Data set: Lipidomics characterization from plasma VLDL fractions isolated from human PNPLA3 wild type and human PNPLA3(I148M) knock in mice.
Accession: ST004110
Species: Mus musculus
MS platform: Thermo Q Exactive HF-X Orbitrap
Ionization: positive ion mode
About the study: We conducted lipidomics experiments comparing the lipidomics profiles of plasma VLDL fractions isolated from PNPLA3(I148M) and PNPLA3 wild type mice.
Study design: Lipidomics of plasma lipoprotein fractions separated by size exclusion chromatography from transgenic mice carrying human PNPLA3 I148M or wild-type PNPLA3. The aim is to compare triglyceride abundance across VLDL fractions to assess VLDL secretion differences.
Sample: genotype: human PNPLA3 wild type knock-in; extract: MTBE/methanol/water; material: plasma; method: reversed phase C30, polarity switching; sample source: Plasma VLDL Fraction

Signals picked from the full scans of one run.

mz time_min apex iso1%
327.1413 1.13 1.1e5 -
293.1368 1.13 9.8e4 -
331.2084 1.15 2.9e5 -
210.1700 1.15 2.0e5 -
259.0940 1.15 1.8e5 -
323.1462 1.15 1.5e5 -
259.1516 1.15 1.4e5 -
301.1623 1.15 1.4e5 -
311.1830 1.15 1.4e5 -
350.2664 1.15 1.3e5 -
314.1809 1.15 1.0e5 -
246.1852 1.15 9.9e4 -
305.1729 1.15 9.7e4 -
230.1751 1.16 2.5e5 -
309.2271 1.16 2.1e5 -
250.1654 1.16 1.5e5 -
258.1698 1.16 1.4e5 -
216.1594 1.16 1.3e5 -
242.1750 1.16 1.2e5 -
353.1936 1.16 1.1e5 -
341.1571 1.16 1.1e5 -
253.1275 1.16 1.1e5 -
249.1699 1.16 1.1e5 -
268.2117 1.16 9.9e4 -
324.2017 1.16 9.6e4 -
213.1483 1.16 9.6e4 -
310.2222 1.18 2.9e5 -
243.1566 1.18 2.6e5 -
265.1411 1.18 2.4e5 -
280.1759 1.18 1.8e5 -
311.1464 1.18 1.8e5 -
283.1517 1.18 1.8e5 -
336.2015 1.18 1.6e5 -
309.1307 1.18 1.6e5 -
260.2009 1.18 1.6e5 -
327.1781 1.18 1.5e5 -
206.1176 1.18 1.5e5 -
363.2853 1.18 1.3e5 -
241.1427 1.18 1.2e5 -
263.1623 1.18 1.2e5 -
384.2956 1.18 1.2e5 -
264.1805 1.19 4.4e5 -
203.0914 1.19 3.9e5 -
365.1921 1.19 3.6e5 20
309.1670 1.19 3.4e5 -
315.0837 1.19 3.1e5 -
216.1959 1.19 2.6e5 -
254.1363 1.19 2.6e5 -
293.1957 1.19 2.6e5 -
225.1487 1.19 2.5e5 -
266.1961 1.19 2.2e5 -
281.1732 1.19 2.2e5 -
313.1618 1.19 2.2e5 -
340.1365 1.19 2.1e5 -
251.1640 1.19 2.0e5 -
266.1727 1.19 1.9e5 -
325.1619 1.19 1.9e5 -
297.1673 1.19 1.8e5 -
258.2063 1.19 1.7e5 -
227.1642 1.19 1.7e5 -
232.1544 1.19 1.6e5 -
369.1884 1.19 1.5e5 -
206.1539 1.19 1.4e5 -
466.1755 1.19 1.4e5 -
272.1853 1.19 1.3e5 -
297.1308 1.19 1.2e5 -
212.1645 1.19 1.1e5 -
208.1694 1.19 1.1e5 -
246.1700 1.19 1.1e5 -
367.1724 1.19 1.0e5 -
353.1556 1.19 9.8e4 -
244.1907 1.21 4.3e5 -
267.1569 1.21 3.7e5 -
214.1801 1.21 3.6e5 -
252.2168 1.21 3.6e5 -
280.2119 1.21 3.1e5 -
285.1670 1.21 2.3e5 -
318.1909 1.21 2.3e5 -
257.1721 1.21 2.1e5 -
269.1724 1.21 2.0e5 -
287.1827 1.21 1.8e5 -
329.1932 1.21 1.8e5 -
234.1852 1.21 1.6e5 -
302.1959 1.21 1.5e5 -
236.1627 1.21 1.5e5 -
218.1903 1.21 1.5e5 -
204.1747 1.21 1.5e5 -
307.1515 1.21 1.5e5 -
288.1957 1.21 1.5e5 -
308.2066 1.21 1.4e5 -
321.1662 1.21 1.4e5 -
260.1856 1.21 1.3e5 -
279.1573 1.21 1.3e5 -
347.2558 1.21 1.3e5 -
307.1885 1.21 1.3e5 -
293.1087 1.21 1.3e5 -
286.2376 1.21 1.3e5 -
290.1961 1.21 1.2e5 -
351.1777 1.21 1.2e5 -
385.1831 1.21 1.2e5 -
283.1885 1.21 1.2e5 -
272.2218 1.21 1.2e5 -
335.1831 1.21 1.1e5 -
211.1691 1.21 1.0e5 -
220.1696 1.21 1.0e5 -
301.1984 1.21 1.0e5 -
249.1467 1.21 9.6e4 -
346.2524 1.22 2.6e5 -
221.1750 1.22 1.6e5 -
223.1693 1.22 1.6e5 -
256.1541 1.22 1.6e5 -
304.1753 1.22 1.5e5 -
265.2011 1.22 1.4e5 -
350.1810 1.22 1.3e5 -
238.2013 1.22 1.3e5 -
292.2118 1.22 1.2e5 -
324.2381 1.22 1.2e5 -
288.2170 1.22 1.2e5 -
306.1911 1.22 1.2e5 -
337.1976 1.22 1.1e5 -
260.1492 1.22 1.1e5 -
239.1639 1.22 1.1e5 -
292.1756 1.22 1.1e5 -
302.2330 1.22 1.1e5 -
368.2642 1.22 1.1e5 -
286.2011 1.22 1.0e5 -
235.1905 1.24 1.7e5 -
296.2431 1.24 1.4e5 -
293.1724 1.24 1.3e5 -
378.2123 1.24 1.2e5 -
241.1794 1.24 1.1e5 -
284.1855 1.25 1.3e5 -
253.1788 1.25 1.2e5 -
310.2353 1.30 1.3e5 -
211.1094 1.30 1.1e5 -
295.1524 1.31 2.3e5 -
292.1903 1.31 2.2e5 -
340.2112 1.31 1.5e5 -
421.3172 1.31 1.0e5 -
326.1958 1.31 1.0e5 -
393.2858 1.33 3.3e5 22
376.2590 1.33 2.1e5 26
277.1425 1.34 3.0e5 -
306.2903 1.34 1.9e5 -
257.1533 1.34 1.7e5 -
277.2010 1.34 1.6e5 -
321.2269 1.34 1.4e5 -
312.1798 1.34 1.2e5 -
436.3166 1.34 1.1e5 -
294.2274 1.36 4.2e5 -
338.2534 1.36 4.1e5 -
343.2090 1.36 2.1e5 -
322.2586 1.36 1.2e5 -
320.2217 1.36 1.0e5 -
266.2324 1.39 4.3e5 -
294.2636 1.39 1.2e5 -
225.1960 1.40 3.4e5 -
237.1848 1.40 1.5e5 -
375.3578 1.40 1.0e5 -
264.2169 1.40 9.5e4 -
209.1536 1.42 2.1e5 -
353.0783 1.42 1.9e5 -
227.2006 1.43 9.3e4 -
387.1926 1.45 1.2e5 -
403.1862 1.45 1.1e5 -
263.2004 1.46 1.5e5 -
285.1846 1.49 1.5e5 -
243.0839 1.49 1.3e5 -
303.1941 1.49 1.1e5 -
307.2479 1.49 1.0e5 -
324.2743 1.49 9.4e4 -
298.2374 1.51 1.3e5 -
250.1590 1.52 1.9e5 -
281.2107 1.52 1.1e5 -
214.2529 1.54 2.0e5 -
217.1624 1.54 1.8e5 -
298.2739 1.54 1.1e5 -
250.2165 1.55 1.1e5 -
209.1900 1.57 1.6e5 -
316.2845 1.57 9.8e4 -
239.2005 1.58 1.1e5 -
337.2347 1.58 9.7e4 -
258.2216 1.63 3.0e5 19
304.2997 1.63 2.6e5 20
289.2372 1.64 3.1e5 -
309.1821 1.64 1.3e5 -
268.1907 1.64 1.2e5 -
305.2106 1.66 1.2e5 -
340.1390 1.66 1.0e5 -
287.2004 1.67 2.0e5 25
264.1745 1.69 3.4e5 -
329.2084 1.69 1.6e5 -
289.2160 1.69 1.5e5 -
257.0993 1.69 1.1e5 -
324.2531 1.69 1.1e5 -
265.1777 1.69 1.1e5 -
304.2270 1.69 1.1e5 -
307.2264 1.70 1.5e5 -
269.1898 1.70 1.2e5 -
381.1097 1.76 2.9e5 25
